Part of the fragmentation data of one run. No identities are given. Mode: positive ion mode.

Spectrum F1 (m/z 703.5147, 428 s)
87.0412 29
99.0745 21
101.0926 15
108.0810 66
115.0713 11
117.0875 61
137.1048 44
157.1204 19
159.1261 10
166.1263 24
175.1287 66
204.1442 13
233.1715 49
234.1805 11
289.1860 9
291.2187 32
309.2799 14
311.2354 9
338.1078 9
365.1369 100
366.1455 20
701.5370 12

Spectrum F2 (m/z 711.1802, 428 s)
108.0817 44
115.0679 22
117.0874 100
137.1031 45
157.1194 31
166.1245 46
175.1298 58
186.1230 22
195.8048 28
215.1490 29
224.1695 21
233.1676 29
235.1622 25
253.1897 22
273.1825 30
291.2172 21
365.1364 100
366.1351 69
389.2498 34
505.3347 37
621.4221 29
708.5735 23

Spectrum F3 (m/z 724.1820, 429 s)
157.1184 24
173.0738 18
185.1116 28
233.1095 16
244.1615 16
249.0601 19
261.1327 24
273.1856 16
380.7495 16
383.1415 20
409.2613 19
467.3108 20
485.8463 17
505.3236 23
551.3414 36
554.3640 19
607.3912 42
608.4022 20
663.4584 100
664.4661 26
685.4084 16
721.6039 21

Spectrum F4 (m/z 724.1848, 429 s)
99.0779 27
109.0986 15
117.0896 21
157.1184 20
232.1086 17
235.1808 16
248.1635 27
273.1864 16
329.2040 14
337.1065 19
495.2672 16
496.3296 19
551.3270 21
607.3881 25
608.3943 18
621.4120 22
663.4537 100
664.4625 27
665.4633 23
685.4319 15
686.4380 21
698.7522 15

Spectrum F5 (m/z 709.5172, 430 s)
99.0772 9
108.0809 18
117.0864 35
137.1031 10
157.1189 12
166.1265 32
175.1314 29
186.1186 7
195.1454 11
195.8043 6
204.1478 8
215.1548 10
233.1718 17
234.8356 7
273.1857 15
349.2602 7
365.1363 100
366.1390 23
389.2534 11
621.4163 8
679.4587 7
707.5794 20

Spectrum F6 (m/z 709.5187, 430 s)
99.0795 11
108.0817 14
115.0734 8
117.0873 24
137.1063 10
157.1187 12
166.1243 12
175.1324 30
186.1245 18
195.1448 14
204.1554 9
233.1729 13
253.1998 7
302.2066 8
331.2339 7
365.1381 100
366.1400 21
389.2555 8
447.2892 8
563.3783 8
706.4885 16
707.5794 17

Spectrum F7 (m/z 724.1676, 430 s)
115.0720 39
117.0881 99
175.1283 39
186.1310 70
233.1789 48
261.1360 65
267.1750 35
271.1598 77
409.2689 33
439.2069 37
467.3071 48
495.2665 100
551.3225 39
561.3494 40
583.3835 34
607.3901 67
621.4180 39
663.4539 84
664.4578 62
679.4568 42
721.5930 44
724.1729 62

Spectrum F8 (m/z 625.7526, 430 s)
243.9392 2
475.9949 2
477.9874 4
540.0042 7
541.0080 5
558.0145 3
622.0305 100
623.0311 78
624.0367 13

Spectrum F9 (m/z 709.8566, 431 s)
99.0761 15
108.0820 12
115.0724 11
117.0866 41
133.0858 9
137.1027 16
157.1193 25
166.1247 15
175.1323 24
195.8005 13
215.1481 9
233.1744 24
235.1586 9
244.1657 26
291.2199 9
365.1350 100
366.1402 32
447.3084 11
563.3732 10
621.4102 11
706.4823 9
707.5771 18

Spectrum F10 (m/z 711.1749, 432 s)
87.0390 12
108.0813 25
115.0720 24
117.0879 100
137.1036 29
157.1185 17
166.1264 22
175.1324 63
186.1217 27
195.8033 19
206.1403 18
215.1484 29
233.1763 42
291.2123 15
302.2025 14
365.1340 59
366.1371 18
389.2499 12
447.2887 13
563.3809 14
622.4211 11
679.4489 16

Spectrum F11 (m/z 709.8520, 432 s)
81.0275 9
87.0381 17
99.0760 27
108.0813 30
115.0699 13
117.0866 43
137.1024 16
157.1034 9
157.1178 16
166.1241 18
175.1306 45
195.1496 14
215.1463 19
233.1751 32
273.1920 10
349.2676 10
365.1371 100
366.1387 32
505.3440 18
621.4262 10
679.4606 11
707.5798 17

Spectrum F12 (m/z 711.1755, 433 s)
99.0777 40
108.0826 100
115.0720 41
117.0874 98
137.1032 36
159.1361 24
166.1259 50
175.1296 43
186.1216 27
195.1420 23
196.1358 25
215.1477 37
224.1670 28
233.1730 64
273.1907 36
291.2160 40
365.1361 90
366.1422 76
505.3363 23
679.4567 28
707.5750 28
708.5837 27

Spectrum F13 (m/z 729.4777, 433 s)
87.0396 5
115.0722 4
175.1341 7
203.1033 4
255.1566 4
273.1996 3
563.3864 5
621.4227 4
639.9154 4
679.4550 6
685.4434 3
725.4969 26
725.5778 6
725.8298 100
726.0105 4
726.1620 92
726.4987 54
726.8329 16
727.1675 14
727.5021 4
727.5809 4
729.4769 6

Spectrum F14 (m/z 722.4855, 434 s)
175.1307 39
233.1769 38
262.1344 27
291.1794 25
380.2433 29
389.2544 38
397.3866 35
409.2653 45
409.7660 64
410.2713 31
438.2931 64
438.7862 32
467.3046 52
467.8091 28
468.3120 32
505.3377 28
525.8459 25
554.3784 26
555.3806 26
607.3905 66
621.4318 26
663.4517 100

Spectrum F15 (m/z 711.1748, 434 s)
99.0763 34
108.0820 82
115.0723 21
117.0883 78
137.1053 46
157.1193 50
166.1243 43
175.1304 93
186.1219 30
195.1519 23
195.8041 35
215.1479 46
224.1689 39
233.1724 65
234.8332 22
273.1917 34
291.2162 35
365.1369 100
366.1383 52
447.2908 24
563.3776 31
707.5970 21

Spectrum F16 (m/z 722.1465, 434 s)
99.0750 63
157.1181 68
233.1747 100
247.8287 48
248.1587 50
273.1889 51
331.2103 46
380.2463 60
380.7496 57
409.2642 51
409.7658 65
438.2906 81
438.7953 55
447.2993 51
467.3043 75
495.2621 49
496.3283 59
496.8292 49
554.8748 89
607.3886 44
621.4105 46
663.4589 78

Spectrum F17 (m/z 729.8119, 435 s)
117.0891 17
137.1029 7
148.0403 6
173.1153 7
175.1341 10
194.1050 6
215.1413 8
291.2186 6
337.1068 6
563.3798 6
656.3476 6
679.4653 10
685.4504 8
715.3473 6
725.4932 13
725.8296 77
725.8893 11
726.1631 100
726.5021 80
726.8289 22
727.1605 8
729.8165 6

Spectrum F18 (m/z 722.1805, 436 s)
99.0766 46
117.0867 75
157.1194 59
175.1312 94
232.1126 42
247.8287 44
267.1805 53
305.8667 85
342.2213 43
351.2324 58
389.2463 42
400.2648 39
409.7706 51
410.2730 40
438.2929 51
447.2947 45
496.8374 62
545.3667 43
554.3701 52
554.8764 67
607.3863 41
663.4541 100

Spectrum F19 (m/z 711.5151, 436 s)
87.0402 21
99.0775 29
108.0823 99
115.0719 41
117.0867 100
137.1031 57
157.1193 25
166.1262 53
175.1322 68
186.1226 22
195.1484 36
215.1490 55
233.1744 70
264.1827 22
291.2178 32
317.8957 24
365.1349 36
366.1450 26
389.2552 25
447.2992 34
563.3767 32
679.4633 28

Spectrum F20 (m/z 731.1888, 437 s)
101.0923 39
108.0841 51
117.0857 39
166.1318 20
174.0696 28
175.1291 35
215.1431 49
216.9832 18
247.0455 19
251.1844 20
298.2293 22
317.8895 30
318.2249 31
320.2412 31
481.2403 20
502.3095 24
539.2612 19
563.3868 25
621.4500 19
699.4860 19
728.5851 27
729.4728 100

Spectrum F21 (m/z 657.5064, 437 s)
97.0959 11
117.9586 21
126.0700 10
239.2396 8
241.1133 9
273.6946 11
281.0887 12
308.1535 11
309.2805 8
336.2179 11
339.1278 11
364.1534 8
365.1423 7
389.0593 9
417.0612 8
438.2000 11
467.4041 8
473.0110 8
605.3621 8
632.1749 9
655.5588 9
657.5076 100

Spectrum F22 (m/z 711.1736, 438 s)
87.0385 18
101.0904 20
108.0822 53
115.0735 29
117.0879 84
137.1049 66
166.1264 45
175.1328 56
186.1235 58
195.1508 20
196.1356 19
215.1480 52
233.1702 30
234.8401 18
244.1661 26
253.8442 29
273.1951 35
365.1335 100
447.2994 30
505.3369 27
621.4312 26
679.4666 23

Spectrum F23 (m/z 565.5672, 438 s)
137.1246 8
140.0774 7
179.0642 7
209.1101 10
220.0988 7
281.2949 19
282.2800 99
283.2738 19
299.3033 21
300.3061 11
309.3269 20
310.3147 82
311.3147 13
311.3398 8
327.3360 44
328.3431 9
365.1326 8
389.1857 11
562.5810 9
563.2520 9
563.3070 9
565.5723 100

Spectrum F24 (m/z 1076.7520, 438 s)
115.0703 7
186.1257 8
206.1364 7
229.1891 7
352.7436 6
375.7027 8
539.9808 7
608.3771 7
677.0744 8
735.4868 7
747.1525 7
795.5488 8
853.5974 13
1003.6438 8
1068.9694 9
1074.2742 24
1074.7074 9
1074.7679 27
1074.8235 10
1075.0286 11
1075.2159 8
1076.7499 100

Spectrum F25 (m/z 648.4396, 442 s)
166.1273 3
337.1047 100
338.1125 15
389.2466 2
648.4454 13

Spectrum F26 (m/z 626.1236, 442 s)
117.0891 2
175.1277 2
233.1746 3
245.9363 5
246.9225 3
247.9323 4
248.9177 3
267.9366 3
331.9516 2
393.9731 2
413.9775 2
476.9984 2
478.9869 5
541.0032 7
559.0167 4
622.0292 19
623.0323 100
624.0301 17

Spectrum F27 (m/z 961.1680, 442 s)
175.1317 5
217.0844 5
231.0499 3
253.0341 4
262.1205 3
309.2824 4
321.0438 4
428.7640 3
447.2888 4
460.9145 3
465.8577 3
475.2873 4
505.7021 6
710.5309 5
812.5786 4
938.0805 4
950.1572 4
958.1816 6
958.7118 3
958.8425 4
959.6414 4
961.1678 100

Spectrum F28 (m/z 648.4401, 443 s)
175.1311 3
175.2112 2
256.1709 2
337.1048 100
338.1041 8
640.1165 2
648.4378 19

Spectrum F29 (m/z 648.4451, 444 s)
337.1057 100
338.1079 12
339.1134 3
648.4409 19

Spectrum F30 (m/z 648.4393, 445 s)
318.1783 2
337.1043 100
338.1065 13
365.1372 3
563.3818 3
648.4443 31

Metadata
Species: Homo sapiens
Acquired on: maXis
Run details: material: skin; clinical group: healthy
Study: DrugMetabolism
Keywords: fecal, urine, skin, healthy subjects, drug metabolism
